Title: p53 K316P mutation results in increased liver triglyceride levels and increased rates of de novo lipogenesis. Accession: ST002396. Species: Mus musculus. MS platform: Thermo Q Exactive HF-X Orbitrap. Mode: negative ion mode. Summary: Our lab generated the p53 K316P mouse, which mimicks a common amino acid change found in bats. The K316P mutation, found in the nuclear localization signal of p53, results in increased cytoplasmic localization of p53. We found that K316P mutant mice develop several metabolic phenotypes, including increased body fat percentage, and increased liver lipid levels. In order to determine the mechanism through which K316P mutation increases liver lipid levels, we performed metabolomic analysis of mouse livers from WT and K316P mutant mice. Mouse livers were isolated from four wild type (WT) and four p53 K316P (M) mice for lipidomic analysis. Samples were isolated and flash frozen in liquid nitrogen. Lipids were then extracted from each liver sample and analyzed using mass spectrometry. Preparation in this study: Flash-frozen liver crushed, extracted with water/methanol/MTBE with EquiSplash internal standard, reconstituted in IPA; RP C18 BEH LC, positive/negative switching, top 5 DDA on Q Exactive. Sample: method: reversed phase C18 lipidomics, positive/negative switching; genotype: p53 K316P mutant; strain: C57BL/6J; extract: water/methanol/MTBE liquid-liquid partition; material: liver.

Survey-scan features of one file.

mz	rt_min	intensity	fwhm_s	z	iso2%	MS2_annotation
1594.1064	10.02	1.4e7	5	1	49
896.5649	10.02	2.6e6	6	-	-
1623.0668	10.02	2.1e6	10	-	-
854.5925	10.04	4.2e7	11	1	15
1498.0869	10.04	3.4e7	6	1	47
794.5716	10.04	1.2e7	10	1	-
776.5236	10.04	1.1e7	6	1	19	C44H76NO8P [M-H]-
1472.0719	10.04	6.3e6	6	1	43
797.6069	10.04	5.9e6	6	1	-
837.5478	10.04	3.7e6	13	-	-
749.5828	10.04	3.6e6	6	-	-
1557.1064	10.04	2.2e6	5	-	-
689.5616	10.04	2.0e6	8	-	-
1454.0233	10.04	1.5e6	9	-	-
810.1166	10.04	1.2e6	12	-	-
714.5095	10.06	3.3e8	8	1	11	PE 34:2, C39H74NO8P [M-H]-
1525.1057	10.06	1.7e7	6	1	-
1456.0406	10.06	1.5e7	6	1	38
1430.0253	10.06	1.2e7	5	1	34	C78H147N2O16P2-
772.5304	10.06	8.5e6	8	-	-
529.5341	10.06	5.9e6	6	1	-
782.4980	10.06	4.1e6	9	1	-
279.2333	10.06	3.6e6	6	-	-
1551.1184	10.06	2.9e6	16	-	-
218.7233	10.06	2.5e6	8	-	-
1527.0356	10.06	2.3e6	9	1	-
737.5843	10.06	2.0e6	5	-	-
1489.0492	10.06	1.8e6	8	-	-
866.5933	10.06	1.7e6	8	-	-
740.5254	10.08	2.3e8	8	1	-
840.5777	10.08	2.9e7	6	1	17
780.5563	10.08	8.2e6	6	1	-
575.5402	10.08	8.1e6	6	1	-
1482.0543	10.08	6.7e6	6	1	-	C82H151N2O16P2-
790.5627	10.08	6.0e6	5	-	-
1510.0886	10.08	4.4e6	5	1	51
730.5412	10.08	3.2e6	6	1	-
808.5133	10.08	3.1e6	10	1	-
1536.1033	10.08	2.7e6	6	1	52
1552.0512	10.08	2.1e6	14	1	61
565.5109	10.08	1.3e6	6	-	-
773.5353	10.11	4.3e7	9	1	13	C42H79O10P [M-H]-
911.5670	10.13	1.5e7	6	1	17	PI 40:5, C49H85O13P [M-H]-
265.1480	10.13	2.7e6	15	-	-
1508.0639	10.13	1.4e6	14	-	-
1629.0942	10.13	1.3e6	5	-	-
887.5669	10.15	2.4e8	6	1	15	PI 38:3, C47H85O13P [M-H]-
1699.0971	10.15	2.6e6	4	-	-
1671.1450	10.15	1.9e6	9	-	-
1530.0527	10.15	1.5e6	10	1	-
761.5832	10.15	1.4e6	5	-	-
1182.8253	10.15	1.3e6	38	-	-
838.5979	10.17	1.3e7	5	1	-
812.5829	10.17	1.1e7	6	1	-
786.5307	10.17	6.1e6	18	1	-	C42H77NO10P-
778.5768	10.17	4.2e6	6	-	-
752.5615	10.17	3.8e6	6	1	-
904.6086	10.19	1.1e7	6	1	17
1721.1611	10.19	6.3e6	6	1	52
844.5896	10.19	3.3e6	6	1	-
1572.1040	10.19	1.4e6	10	1	-
699.4973	10.19	1.3e6	18	-	-
818.5722	10.21	1.7e8	6	1	15
899.5670	10.21	1.3e7	8	1	17	PI 39:4, C48H85O13P [M-H]-
1598.1170	10.21	8.7e6	6	1	88
1662.1721	10.21	5.3e6	6	1	46
1644.1252	10.21	4.9e6	8	1	67
1624.1347	10.21	3.3e6	5	1	47
868.5634	10.21	2.0e6	8	1	67
1637.1572	10.21	2.0e6	6	-	-
1739.2054	10.21	2.0e6	5	-	-
878.5932	10.23	5.3e8	6	1	17
1712.1862	10.23	4.6e7	6	1	63
816.5779	10.23	3.0e7	6	1	-
1574.1179	10.23	9.6e6	6	1	47
756.5563	10.23	8.4e6	8	1	13	C42H79NO8P-
1650.1705	10.23	6.3e6	5	1	65
946.5798	10.23	4.6e6	8	1	-
1688.1858	10.23	3.8e6	6	1	87
1780.1725	10.23	1.9e6	6	1	-
766.5397	10.25	3.8e7	9	1	-
709.5529	10.27	1.2e7	5	1	8
1556.1083	10.27	8.9e6	5	1	59
778.5392	10.27	3.6e6	8	1	-
1586.1211	10.27	3.5e6	5	1	61
1582.1234	10.27	3.1e6	8	1	62
761.5353	10.27	1.8e6	5	-	-
722.5142	10.30	1.3e8	6	1	10	C41H74NO7P [M-H]-
748.5300	10.30	5.2e7	6	1	12	C43H76NO7P [M-H]-
752.5247	10.30	4.7e7	6	1	12	C42H76NO8P [M-H]-
790.5017	10.30	2.8e6	5	-	-
1453.8628	10.30	1.8e6	7	-	-
1447.0377	10.30	1.8e6	5	-	-
678.9790	10.30	1.7e6	40	-	-
1477.0467	10.30	1.7e6	5	-	-
820.5184	10.30	1.6e6	8	-	-
1532.1065	10.30	1.5e6	5	1	49
1506.0851	10.30	1.4e6	5	-	-
1490.0576	10.30	1.2e6	5	1	-
788.5828	10.32	3.1e6	7	1	-
775.5492	10.32	3.0e6	8	-	-
836.5451	10.34	7.4e6	12	1	-
1426.8439	10.34	2.2e6	6	1	-
671.4667	10.34	1.8e6	38	-	-
728.5611	10.34	1.6e6	5	1	-
814.5973	10.34	1.6e6	7	1	-
913.5828	10.36	2.4e7	6	1	19	PI 40:4, C49H87O13P [M-H]-
813.5474	10.36	3.6e6	9	1	-
824.5457	10.36	2.0e6	21	-	-
1452.8603	10.36	1.6e6	8	-	-
816.5559	10.38	2.0e7	5	1	-
858.5286	10.38	6.7e6	6	1	-
843.5968	10.38	2.0e6	15	-	-
1625.1376	10.38	1.7e6	5	-	-
776.5583	10.38	1.6e6	6	-	-
790.5408	10.40	5.3e8	6	1	15	PE 40:6, C45H78NO8P [M-H]-
1582.0860	10.40	1.7e7	5	1	60
1524.1019	10.40	1.5e7	6	1	52
1626.1483	10.40	4.7e6	5	1	72
821.5925	10.40	4.0e6	6	-	-
327.2330	10.40	1.4e6	6	-	-
778.5619	10.42	9.6e7	8	1	12
1600.1331	10.42	6.0e7	6	1	58
718.5403	10.42	3.6e7	8	1	13
1550.1173	10.42	3.3e7	6	1	49
881.6116	10.42	1.3e7	8	1	-
218.7194	10.42	3.9e6	5	-	-
480.3093	10.42	1.9e6	9	-	-
854.5931	10.45	8.0e8	8	1	15
794.5721	10.45	2.4e8	8	1	14
1664.1862	10.45	9.5e7	7	1	53
1588.1543	10.45	2.5e7	6	1	-
1538.1372	10.45	1.3e7	8	1	45
1690.2018	10.45	4.5e6	8	1	-
728.5245	10.45	3.8e6	8	1	-	PE 35:2, C40H76NO8P [M-H]-
855.1395	10.45	2.6e6	6	-	-
804.5775	10.47	4.1e8	8	1	14
1614.1695	10.47	1.0e8	7	1	-
1564.1540	10.47	3.5e7	7	1	48
281.2486	10.47	3.2e6	7	-	-
922.5800	10.47	2.9e6	10	1	-
745.5000	10.47	2.4e6	8	-	-
844.5635	10.47	2.3e6	10	-	-
698.5144	10.47	1.9e6	8	-	-
723.4970	10.47	1.3e6	14	-	-
1606.1616	10.47	1.3e6	10	-	-
744.5562	10.49	1.5e8	8	1	11
1682.1581	10.49	2.4e6	7	1	-
536.5056	10.51	4.0e6	5	-	-
775.5986	10.53	1.7e7	5	1	-
715.5772	10.53	1.4e7	5	-	-
1640.1863	10.55	2.1e7	10	1	84
1590.1666	10.55	1.6e7	13	1	47
913.5829	10.55	1.5e7	5	1	18	PI 40:4, C49H87O13P [M-H]-
858.6095	10.55	6.5e6	12	-	-
748.5307	10.55	6.0e6	5	-	-
863.5668	10.55	1.7e6	5	-	-
898.5813	10.58	4.8e6	5	1	-
1684.1752	10.58	3.7e6	5	1	-
831.0141	10.58	3.4e6	9	-	-
892.6080	10.58	3.2e6	5	-	-	C50H87NO10P-
279.2329	10.58	2.5e6	5	-	-
830.5936	10.60	9.8e8	6	1	14	C44H84NO8P [M+HCOO]-
770.5721	10.60	3.4e8	6	1	13
1616.1856	10.60	1.7e8	6	1	52
820.5623	10.60	3.6e6	5	-	-
772.5213	10.60	2.1e6	6	-	-
1502.1161	10.62	2.6e6	8	1	-
1552.1333	10.64	1.8e8	6	1	47
792.5556	10.64	3.7e7	8	1	-
218.7197	10.64	5.1e6	11	-	-
766.5407	10.66	2.0e9	6	1	13
1534.0868	10.66	2.6e8	6	1	51
303.2332	10.66	1.0e7	6	1	-
1560.0999	10.66	9.9e6	5	1	52
766.9129	10.66	9.8e6	5	1	-
1576.1320	10.66	7.1e6	17	1	-
1526.1183	10.66	5.1e6	10	1	-
480.3099	10.66	4.8e6	6	1	-
767.1473	10.66	4.8e6	8	-	-
283.2642	10.66	3.7e6	8	-	-
736.5293	10.66	2.0e6	14	-	-
716.5249	10.68	2.5e7	8	1	-	PE 34:1, C39H76NO8P [M-H]-
1484.0697	10.68	6.6e6	5	1	-
834.5284	10.70	1.4e7	9	1	-
1602.1510	10.70	7.3e6	5	1	65
1556.0588	10.70	6.6e6	6	1	64
880.6092	10.72	2.9e7	5	1	26
581.5270	10.72	1.1e7	5	1	-
820.5888	10.72	7.9e6	6	1	-
801.5653	10.72	1.4e6	6	-	-
1578.1490	10.75	3.0e7	6	1	60
1643.2068	10.75	6.0e6	5	1	-
856.6087	10.77	2.5e8	6	1	15
796.5875	10.77	7.3e7	6	1	14	C45H84NO8P [M-H]-
774.5455	10.77	3.4e7	6	1	-
1668.2175	10.77	1.1e7	5	1	60
1562.1524	10.77	2.5e6	5	1	-
1588.1607	10.77	2.1e6	4	-	-
1622.1369	10.77	2.0e6	5	1	50
